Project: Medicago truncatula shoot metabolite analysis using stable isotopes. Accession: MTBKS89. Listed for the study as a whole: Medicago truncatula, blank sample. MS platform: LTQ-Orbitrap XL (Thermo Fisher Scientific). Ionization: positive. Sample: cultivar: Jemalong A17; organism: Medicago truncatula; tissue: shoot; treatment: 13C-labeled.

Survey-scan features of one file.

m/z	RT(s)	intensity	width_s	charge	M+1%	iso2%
646.287	2989	2.0e5	12	1	36	-
651.243	2989	2.0e5	12	1	38	-
337.144	2989	1.2e5	14	1	18	-
504.325	2991	3.5e5	44	1	34	-
487.298	2991	2.3e5	42	1	29	-
587.362	2991	1.5e5	46	1	44	-
559.518	3003	2.4e5	102	1	32	-
702.215	3010	3.8e5	27	1	50	33
124.087	3010	2.6e5	521	1	8	-
766.561	3030	1.6e5	232	-	-	-
714.508	3035	2.7e5	187	1	45	-
985.385	3035	1.3e5	15	1	60	20
690.508	3037	1.5e5	199	1	47	-
468.390	3037	1.3e5	13	1	25	-
424.364	3043	1.2e5	13	1	21	-
640.404	3057	6.2e5	22	1	47	13
635.387	3057	5.7e5	24	-	-	-
634.383	3057	3.8e5	24	-	-	-
633.380	3057	2.3e5	24	-	-	-
632.377	3057	1.4e5	24	-	-	-
777.550	3062	3.2e5	51	1	56	28
772.595	3066	3.5e5	56	1	52	22
336.327	3069	2.5e5	24	1	24	-
680.482	3084	5.7e5	89	1	47	10
728.524	3084	2.2e5	199	-	-	-
798.611	3084	2.1e5	46	1	56	-
763.519	3084	1.8e5	98	1	51	15
803.566	3084	1.4e5	44	1	55	-
663.455	3086	3.4e5	89	1	43	-
685.437	3086	2.3e5	85	-	-	-
415.043	3086	1.2e5	24	-	-	-
450.322	3088	2.6e5	13	1	27	-
427.246	3088	2.2e5	14	1	29	-
422.291	3088	1.3e5	13	1	27	-
263.237	3096	4.1e5	14	1	17	-
245.227	3096	1.6e5	12	1	20	-
816.676	3102	1.4e5	18	-	-	-
815.672	3102	1.4e5	21	-	-	-
817.679	3102	1.2e5	18	1	63	41
814.669	3102	1.2e5	18	-	-	-
